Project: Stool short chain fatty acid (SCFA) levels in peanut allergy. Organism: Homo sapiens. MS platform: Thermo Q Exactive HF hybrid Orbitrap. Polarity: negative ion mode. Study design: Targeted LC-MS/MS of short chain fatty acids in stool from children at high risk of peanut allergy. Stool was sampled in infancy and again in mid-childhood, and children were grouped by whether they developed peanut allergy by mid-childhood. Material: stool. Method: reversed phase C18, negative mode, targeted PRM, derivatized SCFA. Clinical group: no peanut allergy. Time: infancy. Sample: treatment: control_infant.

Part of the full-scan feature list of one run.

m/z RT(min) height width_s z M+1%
246.0289 4.74 1.2e4 4 - -
211.9182 4.74 7.1e3 50 - -
200.9330 4.74 6.2e3 4 - -
397.8267 4.74 6.0e3 12 - -
187.0384 4.74 5.9e3 6 - -
273.0483 4.74 8.9e3 4 - -
300.0665 4.74 7.4e3 3 - -
278.0400 4.74 7.0e3 3 - -
342.8440 4.74 5.9e3 5 - -
185.0274 4.74 5.5e3 5 - -
222.9158 4.74 5.5e3 4 - -
299.8419 4.74 5.1e3 3 - -
443.8663 4.75 1.0e4 98 - -
228.9030 4.75 7.2e3 28 - -
174.8283 4.75 5.6e3 3 - -
329.9378 4.75 5.2e3 4 - -
239.0150 4.75 5.1e3 1 - -
188.9513 4.75 5.7e3 11 - -
492.8067 4.75 5.6e3 3 - -
368.8903 4.75 5.3e3 7 - -
261.8801 4.75 5.2e3 6 - -
289.8909 4.76 5.4e3 4 - -
166.8940 4.76 5.0e3 6 - -
235.9926 4.76 1.9e4 4 - -
207.9859 4.76 7.8e3 3 - -
206.9885 4.76 6.3e3 17 - -
179.0346 4.76 6.2e3 5 - -
354.0951 4.77 9.9e3 3 - -
239.1290 4.77 8.2e3 12 - -
223.9181 4.77 6.9e3 7 - -
203.8794 4.77 5.6e3 4 - -
199.9361 4.77 5.6e3 3 - -
301.9348 4.77 9.6e3 40 - -
249.0195 4.77 6.2e3 6 - -
210.9403 4.77 5.7e3 3 - -
172.9575 4.77 5.4e3 11 - -
323.0143 4.77 5.3e3 2 - -
194.9367 4.77 6.4e3 6 - -
188.9073 4.77 6.2e3 13 - -
317.8311 4.77 5.6e3 2 - -
175.8255 4.77 5.5e3 7 - -
210.8976 4.77 5.1e3 2 - -
227.9129 4.78 7.2e3 32 - -
237.9078 4.78 6.4e3 3 - -
191.9305 4.78 5.3e3 3 - -
174.9143 4.78 8.7e3 15 - -
233.1226 4.78 7.5e3 4 - -
171.0270 4.79 7.7e3 6 - -
287.9130 4.79 6.9e3 1 - -
368.8904 4.79 6.8e3 5 - -
217.8839 4.79 6.8e3 27 - -
253.9040 4.79 5.1e3 3 - -
299.8418 4.79 6.6e3 2 - -
345.8649 4.80 8.4e3 36 - -
256.8224 4.80 6.2e3 11 - -
182.9769 4.80 5.6e3 4 - -
257.0058 4.80 5.5e3 2 - -
316.8494 4.80 6.8e3 12 - -
358.8110 4.80 5.6e3 7 - -
362.9419 4.80 5.4e3 2 - -
235.9625 4.80 5.3e3 2 - -
392.8472 4.81 6.7e3 24 - -
492.8065 4.81 5.2e3 2 - -
326.1001 4.81 1.1e4 3 - -
200.8806 4.81 7.0e3 6 - -
184.0247 4.81 6.7e3 13 - -
370.8871 4.81 5.5e3 3 - -
160.9821 4.81 5.2e3 2 - -
256.9555 4.81 5.2e3 6 - -
369.8618 4.81 5.2e3 7 - -
224.0677 4.82 2.2e4 4 - -
240.9030 4.82 6.3e3 14 - -
351.9013 4.82 5.8e3 3 - -
186.8923 4.82 6.5e3 5 - -
200.9330 4.82 6.0e3 4 - -
175.9241 4.82 5.9e3 18 - -
175.9413 4.82 5.7e3 4 - -
240.8710 4.82 5.3e3 1 - -
268.0581 4.83 9.0e3 4 - -
150.9338 4.83 6.8e3 16 - -
185.0274 4.83 5.6e3 2 - -
334.8812 4.83 5.3e3 7 - -
429.8606 4.83 6.6e3 28 - -
255.8580 4.84 6.9e3 28 - -
154.0139 4.84 6.2e3 10 - -
317.8309 4.84 5.7e3 8 - -
223.9181 4.84 5.2e3 4 - -
233.9126 4.84 5.2e3 4 - -
308.9985 4.84 1.2e4 21 - -
291.0079 4.84 1.0e4 6 - -
188.9512 4.84 6.6e3 2 - -
221.0043 4.84 6.5e3 13 - -
210.8341 4.84 6.4e3 3 - -
174.8284 4.84 6.3e3 3 - -
181.9467 4.84 6.1e3 3 - -
344.9798 4.84 5.8e3 2 - -
256.9555 4.84 5.4e3 1 - -
309.0846 4.84 5.3e3 3 - -
187.0972 4.84 5.3e3 2 - -
235.9907 4.85 2.4e4 10 - -
233.8564 4.85 7.3e3 21 - -
252.9967 4.85 5.7e3 7 - -
242.8875 4.85 6.9e3 22 - -
159.8862 4.85 5.5e3 7 - -
276.9226 4.85 5.2e3 2 - -
276.9921 4.85 6.1e3 2 - -
207.9841 4.86 1.2e4 7 - -
185.0816 4.86 1.1e4 5 - -
240.9031 4.86 6.3e3 5 - -
308.9168 4.86 6.2e3 18 - -
223.9022 4.86 1.9e4 2 - -
415.0906 4.86 1.0e4 3 - -
287.9132 4.86 7.3e3 28 - -
327.8599 4.86 6.5e3 15 - -
355.8943 4.86 6.5e3 11 - -
266.9244 4.86 6.3e3 22 - -
296.8908 4.86 5.6e3 4 - -
353.8574 4.87 7.5e3 5 - -
344.8226 4.87 6.7e3 18 - -
238.8702 4.87 5.3e3 3 - -
231.8715 4.87 7.0e3 52 - -
359.8719 4.87 6.2e3 16 - -
332.9227 4.87 5.6e3 4 - -
253.8272 4.88 6.6e3 12 - -
264.9098 4.88 6.6e3 11 - -
166.8940 4.88 6.0e3 7 - -
209.9294 4.88 5.6e3 6 - -
174.8284 4.88 6.9e3 4 - -
492.8069 4.88 5.9e3 2 - -
223.9181 4.88 5.2e3 3 - -
172.8315 4.88 8.0e3 44 - -
323.9012 4.88 7.3e3 14 - -
211.9924 4.88 6.5e3 7 - -
362.9418 4.88 6.3e3 5 - -
320.8649 4.88 5.5e3 11 - -
235.9625 4.88 5.3e3 6 - -
185.0064 4.89 6.8e3 54 - -
276.8800 4.89 5.7e3 5 - -
344.9798 4.89 5.7e3 4 - -
175.8868 4.89 5.6e3 2 - -
246.9367 4.89 5.3e3 6 - -
272.9253 4.90 6.6e3 4 - -
227.9015 4.90 5.7e3 3 - -
256.9555 4.90 5.2e3 2 - -
207.8776 4.91 1.2e4 12 - -
285.9273 4.91 5.7e3 3 - -
207.9859 4.91 7.5e3 5 - -
263.8559 4.91 7.4e3 57 - -
222.9158 4.91 5.9e3 12 - -
160.9152 4.91 5.7e3 2 - -
234.9296 4.91 5.5e3 5 - -
210.9403 4.91 5.1e3 8 - -
287.0891 4.92 7.0e3 13 - -
200.9978 4.92 6.3e3 9 - -
256.8900 4.92 6.0e3 13 - -
235.8616 4.92 2.4e4 12 - -
161.9023 4.92 6.9e3 23 - -
239.0149 4.92 6.2e3 6 - -
337.1162 4.92 2.3e4 3 - -
199.9361 4.92 6.8e3 6 - -
191.9307 4.92 6.8e3 9 - -
160.9822 4.92 6.1e3 6 - -
357.8581 4.92 5.7e3 15 - -
169.0501 4.92 5.4e3 5 - -
163.0395 4.92 5.3e3 7 - -
222.8992 4.93 5.4e3 17 - -
187.0972 4.94 7.0e3 26 - -
317.0072 4.94 6.1e3 7 - -
218.8685 4.94 5.6e3 2 - -
168.9805 4.94 5.8e3 16 - -
372.9038 4.94 5.3e3 8 - -
318.8755 4.94 7.1e3 16 - -
353.8571 4.95 5.3e3 5 - -
295.1053 4.95 7.0e3 3 - -
174.8284 4.95 5.8e3 6 - -
160.9151 4.95 5.6e3 5 - -
335.8970 4.95 5.2e3 4 - -
268.8690 4.96 5.2e3 2 - -
211.9925 4.97 6.2e3 12 - -
290.8544 4.97 5.7e3 17 - -
169.0501 4.97 6.0e3 4 - -
372.9041 4.97 5.8e3 1 - -
279.0741 4.97 5.4e3 3 - -
191.9314 4.97 5.2e3 5 - -
363.8702 4.98 7.4e3 49 - -
213.1041 4.98 5.3e3 6 - -
234.9296 4.98 5.1e3 2 - -
203.8794 4.99 5.5e3 3 - -
200.9979 4.99 5.5e3 3 - -
199.0471 4.99 5.3e3 5 - -
202.9182 4.99 5.2e3 10 - -
194.9367 5.00 6.0e3 14 - -
200.8806 5.00 5.9e3 5 - -
177.9405 5.00 5.8e3 3 - -
285.9273 5.00 5.4e3 6 - -
200.9331 5.00 6.4e3 5 - -
369.9064 5.00 5.1e3 13 - -
265.8869 5.01 7.9e3 67 - -
264.9098 5.01 6.0e3 4 - -
255.8821 5.01 5.5e3 4 - -
